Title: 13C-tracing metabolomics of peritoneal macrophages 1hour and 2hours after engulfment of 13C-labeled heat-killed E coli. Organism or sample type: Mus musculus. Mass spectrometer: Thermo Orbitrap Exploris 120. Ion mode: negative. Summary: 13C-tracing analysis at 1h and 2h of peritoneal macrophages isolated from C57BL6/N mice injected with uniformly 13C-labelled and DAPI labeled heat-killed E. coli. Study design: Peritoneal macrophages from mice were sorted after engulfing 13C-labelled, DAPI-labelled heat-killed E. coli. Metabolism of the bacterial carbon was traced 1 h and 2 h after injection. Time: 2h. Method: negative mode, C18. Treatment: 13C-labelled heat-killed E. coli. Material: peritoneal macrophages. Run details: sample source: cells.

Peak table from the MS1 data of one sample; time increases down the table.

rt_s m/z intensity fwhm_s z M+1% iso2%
202 849.644 1.6e5 13 - - -
202 80.002 1.4e5 12 - - -
202 381.240 1.1e5 6 - - -
203 365.278 4.1e5 11 - - -
203 365.245 1.9e5 16 - - -
203 367.216 1.3e5 28 - - -
203 669.299 1.2e5 22 - - -
203 389.287 1.2e5 2 - - -
203 753.591 1.1e5 4 - - -
203 763.588 1.0e5 5 - - -
203 484.331 9.3e4 3 - - -
203 665.316 8.1e4 3 - - -
203 839.564 1.0e5 4 - - -
203 503.209 8.5e4 5 - - -
203 701.534 1.8e5 8 - - -
203 417.172 1.8e5 29 - - -
203 771.533 1.5e5 18 - - -
203 365.289 9.8e4 3 - - -
203 419.133 8.8e4 3 - - -
204 846.560 1.4e5 5 - - -
204 365.237 1.1e5 5 - - -
204 285.083 1.1e5 9 - - -
204 72.607 7.7e4 29 - - -
204 815.493 6.8e4 2 - - -
204 844.606 1.1e5 7 - - -
204 125.900 1.1e5 6 - - -
204 551.363 9.5e4 3 - - -
204 389.332 9.4e4 2 - - -
204 277.058 7.9e4 2 - - -
204 426.188 5.7e4 2 - - -
204 747.517 4.4e5 17 - - -
204 822.651 2.8e5 20 - - -
204 134.897 2.4e5 4 - - -
204 724.988 1.2e5 6 - - -
204 423.145 1.2e5 9 - - -
204 75.009 1.2e5 3 - - -
204 795.496 1.1e5 15 - - -
204 760.512 1.0e5 9 - - -
204 587.324 9.7e4 5 - - -
204 281.129 9.4e4 5 - - -
204 275.050 9.0e4 8 - - -
204 830.565 8.5e4 3 - - -
204 811.533 8.2e4 5 - - -
204 343.165 8.1e4 3 - - -
204 650.521 7.9e4 4 - - -
204 202.997 7.5e4 2 - - -
204 83.025 2.0e5 2 - - -
204 741.541 1.9e5 1 - - -
204 745.559 1.5e5 10 - - -
204 631.365 1.4e5 5 - - -
204 418.344 1.3e5 5 - - -
204 781.572 1.2e5 4 - - -
204 187.098 1.2e5 8 - - -
204 309.174 1.2e5 3 - - -
204 237.098 8.4e4 4 - - -
204 790.560 7.0e4 4 - - -
205 343.177 2.3e5 8 - - -
205 790.538 1.1e5 4 - - -
205 403.325 6.7e4 3 - - -
205 868.606 1.4e5 3 - - -
205 793.580 1.2e5 19 - - -
205 121.016 1.1e5 4 - - -
205 803.557 1.0e5 5 - - -
205 763.588 9.4e4 1 - - -
205 505.206 7.4e4 2 - - -
205 344.170 2.6e5 17 - - -
205 134.897 2.3e5 4 - - -
205 611.384 2.0e5 9 - - -
205 248.582 1.9e5 7 - - -
205 724.485 1.7e5 5 - - -
205 703.595 1.2e5 7 - - -
205 822.579 1.2e5 15 - - -
205 445.248 1.2e5 6 - - -
205 712.987 1.2e5 8 - - -
205 723.981 1.1e5 5 - - -
205 315.254 1.0e5 9 - - -
205 799.554 9.9e4 11 - - -
205 898.491 7.4e4 2 - - -
205 295.264 1.4e5 2 - - -
205 80.975 1.2e5 5 - - -
205 515.362 8.9e4 2 - - -
205 144.041 7.5e4 2 - - -
205 843.594 7.3e4 3 - - -
206 439.301 1.8e5 7 - - -
206 97.328 1.2e5 4 - - -
206 305.216 7.8e4 4 - - -
206 765.562 7.6e4 2 - - -
206 604.354 7.6e4 2 - - -
206 404.140 6.7e4 3 - - -
206 824.647 1.4e5 38 - - -
206 402.143 1.2e5 4 - - -
206 484.331 1.1e5 5 - - -
206 313.165 1.0e5 3 - - -
206 728.560 9.5e4 3 - - -
206 687.544 9.4e4 5 - - -
206 411.234 9.0e4 3 - - -
206 776.608 7.8e4 1 - - -
206 596.348 2.0e5 4 - - -
206 112.015 1.1e5 3 - - -
206 178.067 1.0e5 5 - - -
206 868.563 9.7e4 10 - - -
206 650.522 6.7e4 2 - - -
206 365.280 4.4e5 10 - - -
206 349.091 3.4e5 49 - - -
206 366.222 2.0e5 18 - - -
206 547.235 1.2e5 2 - - -
206 97.328 1.1e5 5 - - -
206 812.543 9.1e4 5 - - -
206 339.231 8.8e4 11 - - -
206 197.077 8.5e4 2 - - -
206 651.516 8.0e4 7 - - -
207 369.269 4.3e5 6 - - -
207 731.436 4.0e5 43 - - -
207 446.242 3.5e5 33 - - -
207 75.284 2.9e5 40 - - -
207 713.426 2.5e5 28 - - -
207 91.317 2.3e5 8 - - -
207 823.646 2.3e5 16 - - -
207 75.395 1.3e5 20 - - -
207 365.289 1.2e5 8 - - -
207 529.297 9.8e4 6 - - -
207 521.219 7.0e4 2 - - -
207 276.054 4.2e5 60 1 17 -
207 777.564 3.7e5 20 - - -
207 764.523 3.3e5 13 - - -
207 796.544 2.6e5 25 - - -
207 367.246 2.3e5 4 - - -
207 127.341 1.7e5 6 - - -
207 192.082 1.3e5 3 - - -
207 278.188 9.3e4 3 - - -
207 327.180 9.2e4 6 - - -
207 518.281 9.0e4 6 - - -
207 826.494 8.8e4 5 - - -
207 823.562 8.6e4 2 - - -
207 202.076 8.1e4 8 - - -
207 157.123 8.1e4 3 - - -
207 649.519 2.3e5 13 - - -
207 185.075 1.4e5 3 - - -
207 844.542 1.3e5 4 - - -
207 718.530 1.0e5 4 - - -
207 222.125 9.8e4 3 - - -
207 736.989 9.4e4 4 - - -
207 825.501 8.6e4 4 - - -
207 275.059 8.5e4 3 - - -
207 827.565 7.1e4 3 - - -
207 299.044 7.1e4 2 - - -
207 365.294 7.0e4 2 - - -
207 762.508 7.0e4 2 - - -
208 740.519 8.4e4 1 - - -
208 755.548 5.8e4 2 - - -
208 770.529 2.8e5 8 - - -
208 588.359 7.6e4 2 - - -
208 526.378 1.9e5 5 - - -
208 135.042 1.5e5 19 - - -
208 686.468 1.4e5 4 - - -
208 687.981 1.3e5 2 - - -
208 371.138 1.0e5 6 - - -
208 764.557 9.2e4 3 - - -
208 505.206 8.7e4 4 - - -
208 369.268 4.5e5 9 - - -
208 702.597 3.9e5 13 - - -
208 681.544 2.4e5 11 - - -
208 660.381 1.6e5 7 - - -
208 306.197 1.3e5 6 - - -
208 178.067 1.2e5 2 - - -
208 510.340 6.2e4 2 - - -
209 147.019 1.1e5 15 - - -
209 343.181 7.3e4 5 - - -
209 819.530 1.4e5 6 - - -
209 737.493 1.2e5 4 - - -
209 134.891 8.8e4 2 - - -
209 850.647 7.2e4 3 - - -
209 118.970 5.9e4 2 - - -
209 365.236 7.7e4 2 - - -
209 313.165 7.4e4 2 - - -
209 336.966 6.4e4 2 - - -
210 845.631 1.3e5 26 - - -
210 411.234 1.3e5 4 - - -
210 151.874 1.0e5 4 - - -
210 166.994 1.1e5 7 - - -
210 687.542 1.1e5 6 - - -
210 900.505 1.0e5 3 - - -
210 611.329 8.6e4 6 - - -
210 724.485 1.1e5 3 - - -
211 647.306 2.9e5 13 - - -
211 734.435 1.2e5 4 - - -
211 149.995 9.6e4 1 - - -
211 515.362 9.0e4 4 - - -
211 255.088 7.7e4 3 - - -
211 763.587 7.6e4 2 - - -
211 137.024 7.0e4 2 - - -
211 493.188 6.9e4 2 - - -
211 604.355 6.7e4 2 - - -
211 127.341 1.6e5 2 - - -
211 657.458 1.1e5 6 - - -
211 349.073 8.5e4 4 - - -
211 539.326 1.4e5 9 - - -
211 774.636 1.2e5 12 - - -
211 718.530 9.8e4 2 - - -
211 867.595 7.0e4 5 - - -
211 505.375 6.5e4 4 - - -
211 821.649 3.5e5 28 - - -
211 160.911 1.4e5 5 - - -
211 839.564 1.0e5 7 - - -
212 96.922 1.1e5 9 - - -
212 112.015 8.9e4 5 - - -
212 457.275 8.4e4 5 - - -
212 516.391 8.2e4 2 - - -
212 650.306 6.5e4 2 - - -
212 134.897 2.1e5 4 - - -
212 367.250 1.3e5 2 - - -
212 843.594 9.7e4 5 - - -
212 572.328 4.8e5 38 - - -
212 756.530 4.2e5 33 - - -
212 437.305 2.7e5 20 - - -
212 585.528 1.3e5 2 - - -
212 240.077 1.2e5 5 - - -
212 822.558 1.2e5 11 - - -
212 573.322 1.2e5 5 - - -
212 565.245 9.1e4 6 - - -
212 677.448 9.1e4 2 - - -
212 89.024 8.4e4 5 - - -
212 703.599 7.5e4 2 - - -
212 227.202 6.7e4 2 - - -
212 524.381 3.3e5 36 - - -
212 389.292 2.6e5 9 - - -
212 367.246 2.5e5 14 - - -
212 116.926 2.5e5 3 - - -
212 511.334 1.6e5 16 - - -
212 341.044 1.4e5 33 - - -
212 712.987 1.4e5 2 - - -
212 682.547 1.4e5 8 - - -
212 723.981 1.1e5 2 - - -
212 217.854 8.2e4 2 - - -
212 118.970 7.9e4 2 - - -
212 734.435 7.9e4 1 - - -
213 369.269 3.6e5 3 - - -
213 581.401 2.6e5 13 - - -
213 468.290 1.4e5 7 - - -
213 819.594 1.0e5 3 - - -
213 423.145 9.7e4 2 - - -
213 418.344 7.9e4 3 - - -
213 525.374 3.8e5 31 - - -
213 737.517 2.4e5 16 - - -
213 732.438 2.1e5 9 - - -
213 650.521 1.1e5 13 - - -
213 778.553 9.3e4 3 - - -
213 415.211 8.6e4 4 - - -
213 389.326 1.8e5 5 - - -
213 503.209 9.2e4 5 - - -
213 125.900 6.8e4 2 - - -
214 120.032 4.6e5 140 - - -
214 445.256 1.5e5 9 - - -
214 116.934 1.2e5 2 - - -
214 724.988 9.1e4 4 - - -
214 876.506 8.0e4 2 - - -
214 752.611 7.7e4 3 - - -
214 173.046 7.6e4 2 - - -
214 222.125 7.3e4 3 - - -
214 755.552 6.7e4 1 - - -
214 134.897 2.3e5 2 - - -
214 771.533 1.6e5 15 - - -
214 80.975 1.4e5 11 - - -
214 740.500 1.3e5 23 - - -
214 91.317 1.8e5 3 - - -
214 797.552 1.7e5 8 - - -
214 278.055 1.6e5 34 - - -
214 447.236 1.4e5 16 - - -
214 381.240 1.3e5 17 - - -
214 75.506 1.2e5 42 - - -
214 239.094 6.7e4 3 - - -
214 420.154 3.4e5 4 - - -
214 157.863 1.8e5 12 - - -
214 798.558 1.7e5 19 - - -
214 127.341 1.6e5 3 - - -
214 753.590 1.3e5 13 - - -
214 796.579 1.0e5 4 - - -
214 790.538 1.0e5 2 - - -
214 351.087 8.5e4 5 - - -
214 740.519 8.0e4 5 - - -
214 395.239 7.3e4 2 - - -
215 279.047 4.7e5 39 - - -
215 758.660 4.4e5 4 1 35 -
215 365.249 4.3e5 2 - - -
215 341.223 3.0e5 3 - - -
215 343.177 2.2e5 13 - - -
215 348.093 1.2e5 3 - - -
215 822.579 1.2e5 5 - - -
215 402.164 1.2e5 2 - - -
215 847.564 1.1e5 2 - - -
215 178.067 1.0e5 2 - - -
215 844.541 9.5e4 4 - - -
215 311.982 8.3e4 2 - - -
215 850.647 8.3e4 4 - - -
215 738.520 7.9e4 3 - - -
215 153.871 7.4e4 2 - - -
215 68.174 2.5e5 3 - - -
215 329.270 2.5e5 2 - - -
215 70.816 1.7e5 3 - - -
215 714.428 1.2e5 22 - - -
215 174.887 1.1e5 2 - - -
215 589.518 7.2e4 1 - - -
215 407.061 6.7e4 5 - - -
215 585.528 1.2e5 9 - - -
215 68.285 8.5e4 3 - - -
215 419.169 7.9e4 1 - - -
215 114.020 7.0e4 4 - - -
215 114.936 1.8e5 7 - - -
215 389.298 1.2e5 4 - - -
215 762.508 9.9e4 4 - - -
215 649.436 9.4e4 3 - - -
215 411.234 9.2e4 4 - - -
215 115.040 8.9e4 2 - - -
216 589.469 4.7e5 4 1 43 -
216 365.280 3.1e5 2 - - -
216 681.544 2.1e5 4 - - -
216 723.479 1.6e5 4 2 68 -
216 136.899 1.4e5 5 - - -
216 217.854 1.1e5 2 - - -
216 551.363 9.3e4 3 - - -
216 736.487 8.7e4 2 - - -
216 403.138 3.4e5 19 - - -
216 523.350 2.8e5 4 1 39 24
216 135.902 1.3e5 8 - - -
216 583.398 1.3e5 20 - - -
216 518.281 1.1e5 12 - - -
216 197.077 1.1e5 5 - - -
216 513.303 1.0e5 12 - - -
216 121.016 8.4e4 10 - - -
216 375.302 6.7e4 5 - - -
216 389.292 2.2e5 4 - - -
216 491.191 2.1e5 14 - - -
216 127.341 1.6e5 2 - - -
216 187.098 1.6e5 2 - - -
216 573.332 1.1e5 2 - - -
216 725.497 6.9e4 2 - - -
216 656.458 4.6e5 42 - - -
216 681.553 3.2e5 20 - - -
216 752.589 3.1e5 26 - - -
216 435.164 2.0e5 5 - - -
216 268.059 1.6e5 24 - - -
216 80.002 1.4e5 15 - - -
216 503.209 1.2e5 4 - - -
216 411.288 1.1e5 11 - - -
216 423.145 1.0e5 6 - - -
216 840.532 9.8e4 4 - - -
216 493.188 9.6e4 3 - - -
216 839.563 7.8e4 4 - - -
216 277.058 7.6e4 6 - - -
217 769.553 1.7e5 2 - - -
217 509.342 1.7e5 6 - - -
217 402.142 1.4e5 9 - - -
217 669.299 1.4e5 8 - - -
217 108.902 1.1e5 21 - - -
217 539.390 8.7e4 1 - - -
217 369.268 3.2e5 3 - - -
217 160.937 1.8e5 9 - - -
217 134.891 1.1e5 4 - - -
217 309.280 1.6e5 2 - - -
217 712.987 1.5e5 5 - - -
217 112.015 1.0e5 2 - - -
217 822.558 9.3e4 2 - - -
218 367.256 2.9e5 3 - - -
218 868.563 1.4e5 11 - - -
218 160.943 1.2e5 6 - - -
218 383.256 9.7e4 4 - - -
218 727.548 8.8e4 2 - - -
218 365.250 3.8e5 6 - - -
218 778.575 2.5e5 6 - - -
218 351.231 1.3e5 7 - - -
218 845.567 2.0e5 5 - - -
218 96.922 7.1e4 2 - - -
218 365.279 3.0e5 4 - - -
218 275.071 1.8e5 7 - - -
218 389.325 1.8e5 2 - - -
219 127.341 1.5e5 2 - - -
219 217.854 1.3e5 6 - - -
219 97.328 1.1e5 2 - - -
219 539.326 1.1e5 6 - - -
219 752.612 6.6e4 3 - - -
219 216.854 4.8e5 12 - - -
219 369.268 4.2e5 4 - - -
219 537.394 2.8e5 12 - - -
219 179.910 1.6e5 4 - - -
219 767.522 1.2e5 7 - - -
219 846.560 1.1e5 4 - - -
219 657.458 1.0e5 2 - - -
219 734.435 9.4e4 5 - - -
219 796.579 6.9e4 2 - - -
219 201.957 2.5e5 8 - - -
219 91.317 1.9e5 2 - - -
219 114.949 1.7e5 12 - - -
219 759.508 1.3e5 7 - - -
219 582.404 1.2e5 7 - - -
220 156.945 3.6e5 9 - - -
220 134.897 2.0e5 2 - - -
220 137.941 8.9e4 5 - - -
220 395.239 6.6e4 2 - - -
220 114.020 6.1e4 2 - - -
220 781.572 1.2e5 6 - - -
